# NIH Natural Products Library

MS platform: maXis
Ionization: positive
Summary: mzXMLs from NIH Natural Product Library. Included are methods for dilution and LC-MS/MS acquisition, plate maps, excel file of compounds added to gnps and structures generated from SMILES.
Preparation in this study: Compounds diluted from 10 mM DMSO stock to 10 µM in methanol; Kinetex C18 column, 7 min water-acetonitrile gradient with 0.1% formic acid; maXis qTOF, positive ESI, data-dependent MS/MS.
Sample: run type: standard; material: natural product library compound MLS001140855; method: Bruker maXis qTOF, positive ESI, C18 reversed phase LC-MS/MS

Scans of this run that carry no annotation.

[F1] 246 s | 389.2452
123.1147 91
136.8590 50
149.0255 100
186.9095 20
216.9769 87
230.8389 80
234.0737 85
387.2341 46

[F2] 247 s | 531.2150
130.0287 47
130.0627 31
156.1973 36
158.0935 44
158.9706 47
191.9471 24
197.9130 30
207.0919 35
261.1065 41
262.2881 50
271.0894 100
289.0913 56
289.1183 29
291.1083 35
301.2157 33
314.8629 34
329.0650 38
332.1737 26
363.0133 27
370.1392 32
370.8480 53
388.1762 50
389.1517 34
398.9458 33
412.0916 44
423.3347 41
471.1674 38
527.9381 74

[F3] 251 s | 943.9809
154.0949 19
303.9610 17
349.1067 31
350.8641 34
368.9567 36
371.0126 29
395.8231 31
405.0230 29
434.9074 29
495.2900 31
499.1156 30
536.6809 33
591.8281 23
612.8019 33
625.7238 19
654.9941 22
657.7170 29
673.7028 26
687.6970 40
691.0258 18
747.8369 30
781.2784 28
784.9098 31
789.5056 31
794.2775 17
838.3669 27
939.8067 22
943.9793 100

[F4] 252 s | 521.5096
134.0238 51
193.0653 94
199.9312 64
232.2350 25
235.9348 92
249.2543 9
261.1320 51
297.9223 42
324.6928 9
342.7507 42
345.1056 55
352.8017 72
363.8630 62
378.8629 40
392.8115 85
418.7930 100
455.1735 55
474.8465 45
479.1586 38
519.2823 51

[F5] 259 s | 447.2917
132.9293 18
158.0509 30
223.2843 15
226.9214 28
238.1719 12
270.8668 13
271.0764 24
287.0811 25
293.1765 33
297.0675 20
317.0491 26
351.0618 20
393.0167 25
442.7709 13
447.2948 100

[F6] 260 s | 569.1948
117.9623 42
123.0440 45
154.0903 48
158.9680 42
170.9526 44
209.0728 21
237.1256 40
287.1958 28
291.0471 59
329.8669 36
349.1885 34
366.3312 40
370.8823 30
397.0714 31
399.9560 42
407.8640 40
426.1443 51
444.7120 44
450.8062 33
454.1423 35
455.1438 35
472.1355 32
472.4858 46
481.2610 33
489.3372 52
501.8318 36
567.2546 30
569.1960 100

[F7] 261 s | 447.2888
107.9632 83
128.0504 61
130.0658 83
160.0540 47
166.0029 54
166.9788 61
167.9628 83
172.8759 56
184.9988 78
185.1125 80
192.9272 71
198.8017 56
220.8760 51
226.0948 81
227.0235 98
240.9074 36
276.9508 41
287.0240 31
287.0813 58
323.2206 69
341.1940 66
364.8662 58
377.1218 46
417.2713 100
428.1519 8
430.7173 73
433.1288 8

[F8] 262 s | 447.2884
115.9819 14
131.0679 16
135.0026 23
158.0709 20
172.0317 17
174.1553 17
221.0328 18
228.9348 15
232.0653 22
254.1360 14
255.1619 18
287.0771 22
289.3011 9
300.0837 16
307.2562 12
321.8801 17
322.0337 17
341.0175 19
358.8464 10
359.2424 12
403.8024 23
414.8638 11
442.3398 12
444.2800 18
445.2580 12
445.2874 10
447.2932 100

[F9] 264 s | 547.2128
130.0653 100
131.0678 27
132.0450 48
149.0790 25
158.0592 39
168.1073 30
174.9653 21
180.0967 20
187.8986 32
200.0271 24
231.0386 23
247.9020 22
248.0681 19
271.0832 21
274.9671 25
287.0775 33
299.0883 23
305.0961 57
306.0971 23
306.1374 25
362.4107 20
386.1430 38
387.1429 28
404.1619 61
404.9993 24
438.9849 20
446.8723 20
521.2509 22

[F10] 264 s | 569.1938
107.9673 29
117.9602 21
156.8721 13
164.1108 39
226.9516 34
237.1227 20
240.0278 38
256.9104 27
268.8855 37
268.9541 42
297.0635 17
311.0708 36
323.2816 35
332.0541 36
332.1448 20
373.0820 36
374.0587 27
376.8398 37
414.8599 29
426.1411 25
470.0795 18
472.1502 100
472.1877 25
483.5301 36
534.7972 17
551.1823 30
560.7510 27
565.6207 12

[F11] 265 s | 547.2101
112.9941 50
116.0720 41
130.0633 100
132.0436 46
139.9262 53
147.1195 42
160.0439 51
175.9882 42
177.1095 39
195.1145 48
201.0417 42
221.2310 60
241.1059 35
242.2034 39
260.1104 37
261.1161 43
271.1257 37
277.1264 36
288.0986 43
305.0906 50
314.1216 38
315.1949 35
333.0820 36
353.8494 40
386.1425 50
386.1670 54
389.1791 42
405.1883 40

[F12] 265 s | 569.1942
205.1516 21
218.1071 26
226.0499 27
240.0585 28
240.9197 36
243.0963 32
245.7256 33
300.8876 28
310.0605 29
327.1506 28
365.7563 29
373.0743 72
374.0865 27
389.1320 20
390.3068 19
417.9993 24
418.1458 27
420.8274 19
426.1609 24
427.1601 24
451.8295 19
454.1339 18
472.1594 100
473.1654 22
488.1449 21
541.2086 30
559.0507 17
563.3129 28
